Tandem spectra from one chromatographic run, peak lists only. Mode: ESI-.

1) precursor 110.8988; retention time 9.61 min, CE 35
81.6993 100.0
87.1064 93.2
72.5342 88.4
86.6806 88.0
71.3805 85.6

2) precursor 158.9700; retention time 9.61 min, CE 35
59.0135 100.0
61.0176 5.6
60.0167 3.4
70.0076 1.5
125.9160 1.4
50.9801 1.4

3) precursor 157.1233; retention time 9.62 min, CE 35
59.0135 100.0

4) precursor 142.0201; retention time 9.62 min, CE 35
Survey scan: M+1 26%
59.0135 100.0
60.0168 19.7
62.9691 4.0
70.0418 3.8
73.0161 3.7
76.0384 3.5

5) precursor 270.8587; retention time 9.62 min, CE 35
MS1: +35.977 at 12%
59.0134 100.0
150.0021 62.2
150.0143 51.7
150.0677 45.8
116.9721 43.1
192.8518 42.5
129.9073 41.4
95.9796 38.8
175.8628 38.8

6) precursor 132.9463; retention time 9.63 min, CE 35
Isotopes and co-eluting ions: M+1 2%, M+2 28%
59.0135 100.0
115.0031 47.5
71.0133 46.9
72.9926 14.0

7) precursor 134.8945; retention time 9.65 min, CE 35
134.8941 100.0
59.0134 89.6
99.9254 36.6
87.9218 34.2

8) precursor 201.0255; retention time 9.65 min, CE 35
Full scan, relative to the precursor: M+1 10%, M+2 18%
59.0135 100.0
149.9958 25.2
150.0084 18.3
63.8948 17.4
102.9977 16.4
69.0416 15.5

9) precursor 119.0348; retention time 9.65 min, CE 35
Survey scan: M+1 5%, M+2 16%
59.0135 100.0

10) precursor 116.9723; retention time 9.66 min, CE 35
59.0133 100.0
73.0291 45.7
75.0083 33.9
83.9945 29.8

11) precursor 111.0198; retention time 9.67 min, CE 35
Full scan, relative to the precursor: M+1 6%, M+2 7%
111.0196 100.0
70.9171 47.9
72.8999 47.8
50.9583 44.5

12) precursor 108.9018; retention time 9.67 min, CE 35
75.9452 100.0
51.7252 90.4
58.0750 87.3

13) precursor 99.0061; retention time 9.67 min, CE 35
60.9928 100.0
59.0133 72.1
65.8600 23.9
74.3282 23.8
77.3454 19.6

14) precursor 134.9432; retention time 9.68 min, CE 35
59.0133 100.0
66.0091 38.4
99.9253 36.2
80.8759 34.5

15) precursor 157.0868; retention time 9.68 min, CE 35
59.0135 100.0

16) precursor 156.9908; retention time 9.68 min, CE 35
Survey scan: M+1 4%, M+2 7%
59.0135 100.0

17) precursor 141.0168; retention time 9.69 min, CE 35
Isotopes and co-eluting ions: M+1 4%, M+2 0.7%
59.0135 100.0

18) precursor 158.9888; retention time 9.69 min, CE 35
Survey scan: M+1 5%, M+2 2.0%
59.0135 100.0
60.0167 4.3
61.0176 3.7
117.0250 1.4
153.0352 1.4
78.0012 1.4

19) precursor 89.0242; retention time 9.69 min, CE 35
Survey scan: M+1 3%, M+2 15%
89.0238 100.0
54.1670 31.8
52.7129 30.6
65.6756 29.2
59.6801 28.1
62.8921 27.5
53.8609 25.2

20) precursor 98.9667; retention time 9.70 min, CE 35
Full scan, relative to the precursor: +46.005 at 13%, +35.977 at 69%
60.9928 100.0
59.0133 75.5
76.2751 24.0
67.2985 19.3
54.2225 17.1

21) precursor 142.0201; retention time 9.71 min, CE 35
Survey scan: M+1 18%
59.0135 100.0
60.0168 29.9
120.8734 5.1
117.9396 4.9
55.9202 4.9
76.9897 4.9
63.0167 4.7

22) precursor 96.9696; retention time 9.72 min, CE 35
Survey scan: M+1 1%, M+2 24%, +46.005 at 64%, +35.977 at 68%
78.9587 100.0
60.9927 55.6
96.9691 10.0
62.7850 5.1
76.4680 3.9

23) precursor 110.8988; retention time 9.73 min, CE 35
96.9622 100.0
83.9287 94.7
101.8953 82.4

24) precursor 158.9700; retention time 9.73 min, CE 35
59.0135 100.0
60.0167 4.3
61.0176 3.2
60.9926 1.9
90.9792 1.5
117.0931 1.5
153.8345 1.5

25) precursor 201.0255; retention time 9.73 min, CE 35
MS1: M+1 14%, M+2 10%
59.0134 100.0
167.1759 16.0
133.8183 15.0
160.7835 14.8
51.2569 14.8
68.1810 13.9
170.6049 13.5
131.6354 13.4
101.4690 13.0
50.5800 13.0
107.0658 12.6
83.6572 12.0

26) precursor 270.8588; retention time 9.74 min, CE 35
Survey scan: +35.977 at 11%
59.0134 100.0
150.0047 93.0
150.0410 81.6
96.9691 74.1
254.9386 69.1
194.2114 67.1
267.3132 58.9

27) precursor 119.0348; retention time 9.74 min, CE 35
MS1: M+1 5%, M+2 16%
59.0135 100.0

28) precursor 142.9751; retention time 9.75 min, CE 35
59.0135 100.0
80.9164 4.8
60.0167 4.1
102.8485 2.3

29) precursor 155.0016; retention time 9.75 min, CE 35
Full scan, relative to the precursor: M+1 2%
59.0135 100.0
76.9695 2.4

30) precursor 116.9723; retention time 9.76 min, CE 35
59.0134 100.0
73.0290 69.8
99.9251 64.0
82.0575 40.4

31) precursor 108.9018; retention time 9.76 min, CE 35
68.9835 100.0
57.2737 93.3
104.9347 86.7
94.7375 85.7
61.3979 81.8
74.1733 79.0
54.3794 72.1
70.1817 71.7
60.3322 69.0

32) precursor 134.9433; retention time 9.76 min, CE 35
59.0133 100.0
99.9252 47.8
92.0248 34.6
51.0637 34.2
77.9947 31.3

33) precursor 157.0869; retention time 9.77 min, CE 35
59.0135 100.0

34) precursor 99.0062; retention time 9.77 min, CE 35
60.9927 100.0
59.0133 74.0
94.4883 21.2
54.2818 20.4
83.4665 19.4
60.6301 19.0
93.1904 18.7
53.0617 17.9

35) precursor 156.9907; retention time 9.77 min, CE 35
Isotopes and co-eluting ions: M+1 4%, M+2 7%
59.0135 100.0

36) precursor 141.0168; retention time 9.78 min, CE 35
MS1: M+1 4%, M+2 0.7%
59.0135 100.0

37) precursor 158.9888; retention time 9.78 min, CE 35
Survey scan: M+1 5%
59.0135 100.0
60.0167 3.6
61.0176 2.4
60.9927 1.9
126.9675 1.7
80.9536 1.5
147.1053 1.5
114.0489 1.4
88.9015 1.2

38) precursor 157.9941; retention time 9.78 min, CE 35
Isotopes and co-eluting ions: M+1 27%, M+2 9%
59.0135 100.0
60.0168 34.4
111.8898 1.9
108.0191 1.9
104.0458 1.8
83.9540 1.7
50.9462 1.7
51.0525 1.6
64.9904 1.4

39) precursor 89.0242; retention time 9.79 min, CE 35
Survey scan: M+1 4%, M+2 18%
89.0241 100.0
83.9167 53.3
78.9422 50.5
65.0404 49.2
54.0002 43.1

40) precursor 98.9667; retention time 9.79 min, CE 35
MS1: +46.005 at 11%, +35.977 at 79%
60.9929 100.0
59.0133 58.5
57.7142 27.3
55.4125 23.5
62.7461 21.8
63.4675 21.5
68.1782 21.0
95.5038 20.8
54.8588 20.6
60.0655 18.8

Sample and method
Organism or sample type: Vibrio cholerae
Acquired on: Thermo Fusion Orbitrap
Study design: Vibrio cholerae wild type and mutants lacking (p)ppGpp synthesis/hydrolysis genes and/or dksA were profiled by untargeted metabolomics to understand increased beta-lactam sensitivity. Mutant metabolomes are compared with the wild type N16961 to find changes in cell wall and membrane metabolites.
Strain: N16961 background
Method: hilic neg
Material: bacterial cells
This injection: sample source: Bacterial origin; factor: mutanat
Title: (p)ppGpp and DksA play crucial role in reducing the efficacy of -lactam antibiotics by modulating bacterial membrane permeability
